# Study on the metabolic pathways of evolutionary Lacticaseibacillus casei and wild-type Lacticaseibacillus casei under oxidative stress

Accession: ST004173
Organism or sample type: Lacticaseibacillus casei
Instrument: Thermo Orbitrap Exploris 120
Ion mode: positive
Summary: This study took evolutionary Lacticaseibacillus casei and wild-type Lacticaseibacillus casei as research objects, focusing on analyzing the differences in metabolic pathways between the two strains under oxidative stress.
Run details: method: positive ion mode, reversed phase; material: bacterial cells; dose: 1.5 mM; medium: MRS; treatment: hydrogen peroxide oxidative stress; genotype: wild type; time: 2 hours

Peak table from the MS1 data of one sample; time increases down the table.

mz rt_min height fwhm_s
271.650 0.69 2.3e6 2
166.108 0.69 2.3e6 1
301.649 0.69 2.3e6 2
438.172 0.69 2.0e6 2
272.640 0.70 1.4e7 2
262.104 0.70 1.1e7 2
373.172 0.70 1.1e7 2
174.118 0.70 8.8e6 2
129.102 0.70 8.8e6 2
462.183 0.70 7.8e6 2
144.605 0.70 7.4e6 1
363.151 0.70 7.2e6 2
216.626 0.70 6.7e6 3
260.124 0.70 6.2e6 3
257.143 0.70 5.9e6 1
167.110 0.70 5.9e6 2
464.728 0.70 5.7e6 1
476.229 0.70 5.5e6 1
315.166 0.70 5.5e6 2
84.081 0.70 5.5e6 3
310.154 0.70 5.5e6 2
544.273 0.70 5.4e6 1
406.207 0.70 5.4e6 2
391.146 0.70 5.2e6 2
224.128 0.70 5.1e6 3
404.178 0.70 4.8e6 2
102.091 0.70 4.7e6 1
205.118 0.70 4.5e6 2
188.116 0.70 4.5e6 2
202.623 0.70 4.1e6 2
331.209 0.70 4.1e6 2
86.096 0.70 4.0e6 3
375.223 0.70 3.8e6 2
334.125 0.70 3.7e6 2
166.121 0.70 3.6e6 1
395.168 0.70 3.6e6 2
194.631 0.70 3.5e6 1
111.055 0.70 3.5e6 2
181.126 0.70 3.3e6 1
274.140 0.70 3.2e6 2
201.627 0.70 3.0e6 2
181.108 0.70 2.9e6 2
194.619 0.70 2.8e6 2
114.595 0.70 2.8e6 1
167.093 0.70 2.7e6 1
364.135 0.70 2.6e6 1
361.208 0.70 2.5e6 3
380.166 0.70 2.5e6 2
389.166 0.70 2.4e6 2
223.634 0.70 2.3e6 2
143.082 0.70 2.3e6 2
333.177 0.70 2.3e6 2
436.240 0.70 2.3e6 1
410.183 0.70 2.2e6 2
495.218 0.70 2.1e6 2
312.167 0.70 2.1e6 2
304.161 0.70 2.1e6 1
345.141 0.70 2.0e6 1
221.624 0.70 2.0e6 1
359.192 0.70 2.0e6 2
222.614 0.70 2.0e6 1
178.107 0.70 1.9e6 1
341.685 0.70 1.5e7 2
301.151 0.70 1.4e7 2
146.092 0.70 1.3e7 2
175.108 0.70 1.2e7 4
243.158 0.70 1.2e7 2
152.057 0.70 1.2e7 1
388.183 0.70 1.2e7 2
427.709 0.70 1.0e7 2
201.087 0.70 1.0e7 3
203.103 0.70 9.3e6 2
247.129 0.70 9.1e6 2
430.193 0.70 8.8e6 2
195.123 0.70 8.8e6 2
162.076 0.70 8.7e6 3
288.203 0.70 8.4e6 1
249.145 0.70 8.4e6 2
233.113 0.70 8.0e6 2
347.229 0.70 7.5e6 2
159.113 0.70 7.2e6 1
333.213 0.70 7.2e6 2
420.173 0.70 7.1e6 2
317.218 0.70 7.0e6 2
445.204 0.70 6.8e6 2
303.203 0.70 6.7e6 2
331.161 0.70 6.7e6 2
446.188 0.70 6.6e6 2
262.140 0.70 6.5e6 3
306.167 0.70 6.4e6 2
428.262 0.70 6.3e6 2
246.145 0.70 6.3e6 2
236.150 0.70 6.1e6 3
361.172 0.70 5.8e6 2
522.187 0.70 5.8e6 2
356.691 0.70 5.7e6 2
328.174 0.70 5.5e6 2
501.230 0.70 5.4e6 2
313.175 0.70 5.4e6 2
219.134 0.70 5.4e6 2
247.140 0.70 5.1e6 2
352.664 0.70 5.0e6 2
275.171 0.70 5.0e6 2
343.173 0.70 4.8e6 2
310.177 0.70 4.7e6 3
290.135 0.70 4.7e6 2
289.151 0.70 4.5e6 2
174.113 0.70 4.5e6 2
397.220 0.70 4.3e6 1
560.231 0.70 4.2e6 2
347.156 0.70 4.2e6 2
486.231 0.70 4.1e6 2
517.225 0.70 4.1e6 2
320.146 0.70 4.0e6 2
451.711 0.70 4.0e6 2
263.653 0.70 4.0e6 2
338.183 0.70 3.9e6 1
315.655 0.70 3.9e6 1
570.300 0.70 3.9e6 2
345.177 0.70 3.9e6 4
385.195 0.70 3.9e6 2
558.252 0.70 3.8e6 2
358.172 0.70 3.8e6 2
767.406 0.70 3.6e6 2
432.173 0.70 3.5e6 2
374.240 0.70 3.5e6 2
112.087 0.70 3.5e6 2
188.121 0.70 3.4e6 1
400.195 0.70 3.3e6 1
491.757 0.70 3.3e6 1
329.182 0.70 3.3e6 2
485.309 0.70 3.3e6 2
326.182 0.70 3.2e6 2
335.145 0.70 3.1e6 2
554.305 0.70 3.1e6 2
389.239 0.70 3.0e6 2
376.182 0.70 3.0e6 2
392.204 0.70 3.0e6 2
305.135 0.70 2.9e6 2
331.234 0.70 2.9e6 2
375.236 0.70 2.9e6 2
334.678 0.70 2.8e6 2
403.230 0.70 2.8e6 1
356.193 0.70 2.8e6 1
607.773 0.70 2.7e6 3
227.103 0.70 2.7e6 2
180.136 0.70 2.6e6 2
388.256 0.70 2.5e6 1
521.221 0.70 2.5e6 2
409.188 0.70 2.5e6 1
359.172 0.70 2.5e6 2
422.250 0.70 2.5e6 2
232.140 0.70 2.4e6 3
476.199 0.70 2.4e6 1
209.126 0.70 2.3e6 2
377.167 0.70 2.3e6 1
171.076 0.70 2.3e6 3
526.262 0.70 2.3e6 2
302.135 0.70 2.3e6 2
341.182 0.70 2.2e6 2
434.188 0.70 2.2e6 2
383.696 0.70 2.2e6 2
533.219 0.70 2.1e6 1
342.176 0.70 2.1e6 2
504.729 0.70 2.1e6 2
347.192 0.70 2.1e6 2
202.629 0.70 2.1e6 2
157.097 0.70 2.1e6 2
402.198 0.70 2.1e6 5
243.146 0.70 2.0e6 2
186.124 0.70 2.0e6 2
474.218 0.70 1.9e6 1
450.712 0.70 1.9e6 2
388.231 0.70 1.9e6 1
170.081 0.71 1.1e7 2
574.247 0.71 1.1e7 2
189.123 0.71 8.9e6 2
230.186 0.71 7.2e6 2
372.188 0.71 6.4e6 2
148.097 0.71 6.4e6 3
641.337 0.71 5.7e6 2
303.167 0.71 5.1e6 2
345.225 0.71 4.1e6 2
471.293 0.71 3.8e6 2
294.119 0.71 3.3e6 2
434.717 0.71 3.2e6 2
334.161 0.71 3.0e6 2
472.203 0.71 3.0e6 2
415.193 0.71 2.8e6 2
682.364 0.71 2.2e6 1
359.156 0.71 2.2e6 3
186.087 0.71 2.2e6 2
602.242 0.71 2.1e6 2
435.172 0.71 1.9e6 2
704.321 0.71 1.9e6 1
364.065 0.71 5.9e6 2
137.046 0.71 4.3e6 7
542.257 0.71 2.7e6 2
337.160 0.71 2.2e6 2
375.188 0.71 2.0e6 2
414.198 0.72 5.4e6 4
490.215 0.72 2.2e6 3
125.986 0.73 3.2e6 12
176.122 0.74 3.5e6 7
237.134 0.74 3.0e6 3
322.143 0.74 2.1e6 3
213.123 0.74 8.9e6 2
203.053 0.75 1.1e7 4
158.092 0.75 6.8e6 2
265.023 0.75 4.4e6 4
497.059 0.75 3.2e6 3
470.236 0.75 3.0e6 4
266.123 0.75 1.1e7 4
414.046 0.75 2.3e6 3
120.066 0.76 1.0e7 3
226.155 0.76 8.0e6 3
342.140 0.76 5.3e6 5
252.108 0.76 3.9e6 4
234.097 0.76 3.5e6 4
304.151 0.76 3.1e6 3
316.995 0.76 2.8e6 4
249.032 0.76 2.7e6 4
191.039 0.76 2.7e6 3
365.105 0.76 2.4e6 4
280.996 0.76 1.9e6 4
290.076 0.76 1.4e7 3
166.053 0.76 8.7e6 4
130.526 0.76 6.6e6 5
139.531 0.76 4.2e6 6
182.048 0.76 3.5e6 4
332.967 0.76 2.4e6 3
177.958 0.76 2.0e6 7
151.039 0.76 7.9e6 5
102.034 0.77 5.2e6 10
82.022 0.77 2.2e6 10
296.058 0.78 6.3e6 4
310.113 0.78 3.4e6 5
120.066 0.79 6.0e6 4
302.039 0.79 3.8e6 3
426.009 0.79 2.5e6 8
427.017 0.79 1.9e6 6
206.026 0.80 9.4e6 5
124.039 0.80 8.1e6 4
230.990 0.80 6.6e6 6
243.158 0.80 2.1e6 3
321.172 0.80 2.7e6 5
285.653 0.80 1.9e6 5
145.513 0.81 2.2e6 6
242.982 0.81 5.3e6 7
437.973 0.81 2.5e6 5
90.526 0.82 1.0e7 6
287.980 0.82 4.9e6 6
70.013 0.82 4.1e6 10
325.043 0.82 4.0e6 3
212.008 0.82 3.9e6 4
136.507 0.82 2.3e6 5
260.160 0.82 2.0e6 6
157.021 0.82 2.9e6 5
344.134 0.84 4.4e6 8
335.977 0.86 2.0e6 3
110.020 0.87 4.2e6 9
233.982 0.87 2.9e6 5
111.020 0.89 2.6e6 8
98.512 0.89 6.8e6 9
182.985 0.89 4.6e6 8
317.146 0.90 2.2e6 3
110.020 0.90 3.6e6 1
208.616 0.90 2.4e6 2
113.964 0.90 2.0e6 6
99.512 0.91 2.2e6 7
186.956 0.91 2.0e6 3
112.051 0.91 3.1e6 1
90.507 0.91 2.6e6 6
324.059 0.92 1.2e7 2
141.959 0.92 4.3e6 6
158.961 0.92 3.6e6 4
136.062 0.92 1.2e7 1
152.057 0.93 8.6e6 3
244.093 0.93 4.8e6 3
264.108 0.93 3.6e6 2
375.151 0.93 2.1e6 2
305.135 0.93 3.4e6 2
274.187 0.93 2.5e6 2
248.124 0.93 2.3e6 2
130.086 0.94 1.5e7 2
217.129 0.94 3.6e6 2
349.054 0.94 2.0e6 2
307.033 0.94 1.1e7 2
189.123 0.94 7.3e6 2
310.113 0.94 6.6e6 1
217.082 0.94 6.5e6 2
213.016 0.94 6.0e6 2
176.092 0.94 5.8e6 2
203.103 0.94 5.2e6 2
233.113 0.94 5.2e6 2
157.013 0.94 5.1e6 1
200.619 0.94 4.4e6 2
519.205 0.94 4.1e6 2
462.183 0.94 3.9e6 2
162.076 0.94 3.7e6 1
139.003 0.94 3.5e6 2
247.140 0.94 3.4e6 2
373.172 0.94 3.3e6 2
688.102 0.94 3.3e6 2
363.151 0.94 3.1e6 3
515.139 0.94 3.1e6 2
146.092 0.94 3.0e6 2
432.173 0.94 2.8e6 2
436.715 0.94 2.7e6 2
242.150 0.94 2.5e6 3
189.087 0.94 2.4e6 2
391.146 0.94 2.4e6 2
178.600 0.94 2.1e6 2
335.145 0.94 2.1e6 2
330.060 0.95 1.4e7 2
210.061 0.95 1.4e7 2
129.066 0.95 1.4e7 2
244.129 0.95 1.3e7 2
286.151 0.95 1.3e7 2
301.151 0.95 1.2e7 2
294.118 0.95 1.2e7 2
262.140 0.95 1.1e7 2
245.077 0.95 1.1e7 2
231.098 0.95 1.1e7 2
175.024 0.95 1.1e7 2
246.145 0.95 1.0e7 3
258.109 0.95 1.0e7 2
147.029 0.95 9.8e6 2
274.092 0.95 9.3e6 2
343.161 0.95 8.6e6 2
193.034 0.95 8.5e6 2
303.166 0.95 8.4e6 2
171.076 0.95 8.4e6 2
420.173 0.95 7.0e6 2
310.176 0.95 6.8e6 1
259.129 0.95 6.6e6 2
332.076 0.95 6.5e6 2
331.161 0.95 6.3e6 2
430.193 0.95 6.3e6 2
228.146 0.95 6.2e6 2
446.189 0.95 6.2e6 2
560.231 0.95 6.1e6 2
159.113 0.95 5.9e6 2
98.984 0.95 5.9e6 3
522.187 0.95 5.6e6 2
445.204 0.95 5.5e6 2
230.186 0.95 5.5e6 2
291.479 0.95 5.1e6 2
334.161 0.95 5.0e6 2
208.064 0.95 5.0e6 2
272.640 0.95 5.0e6 2
317.219 0.95 4.9e6 2
249.145 0.95 4.6e6 3
354.097 0.95 4.4e6 2
277.085 0.95 4.3e6 2
174.118 0.95 4.3e6 2
167.110 0.95 4.1e6 2
556.093 0.95 4.0e6 2
174.113 0.95 4.0e6 2
319.161 0.95 3.9e6 2
144.066 0.95 3.9e6 2
227.066 0.95 3.8e6 2
321.093 0.95 3.7e6 1
347.156 0.95 3.6e6 3
404.178 0.95 3.6e6 2
216.626 0.95 3.5e6 2
289.151 0.95 3.5e6 2
216.123 0.95 3.4e6 2
169.061 0.95 3.4e6 2
333.213 0.95 3.3e6 2
260.197 0.95 3.2e6 3
257.142 0.95 3.1e6 2
276.156 0.95 3.1e6 2
376.183 0.95 3.0e6 2
538.218 0.95 2.8e6 2
238.618 0.95 2.7e6 2
268.103 0.95 2.7e6 2
333.141 0.95 2.7e6 2
189.098 0.95 2.7e6 2
410.183 0.95 2.6e6 2
144.605 0.95 2.6e6 2
343.173 0.95 2.6e6 2
163.595 0.95 2.6e6 2
397.220 0.95 2.5e6 2
302.135 0.95 2.4e6 2
416.196 0.95 2.4e6 2
263.653 0.95 2.3e6 2
670.091 0.95 2.3e6 1
333.177 0.95 2.3e6 1
631.008 0.95 2.2e6 2
352.665 0.95 2.2e6 2
166.121 0.95 2.2e6 2
300.119 0.95 2.1e6 1
228.098 0.95 2.1e6 2
277.656 0.95 2.0e6 2
493.178 0.95 2.0e6 1
202.629 0.95 2.0e6 2
176.055 0.95 2.0e6 2
381.151 0.95 2.0e6 2
190.107 0.95 2.0e6 2
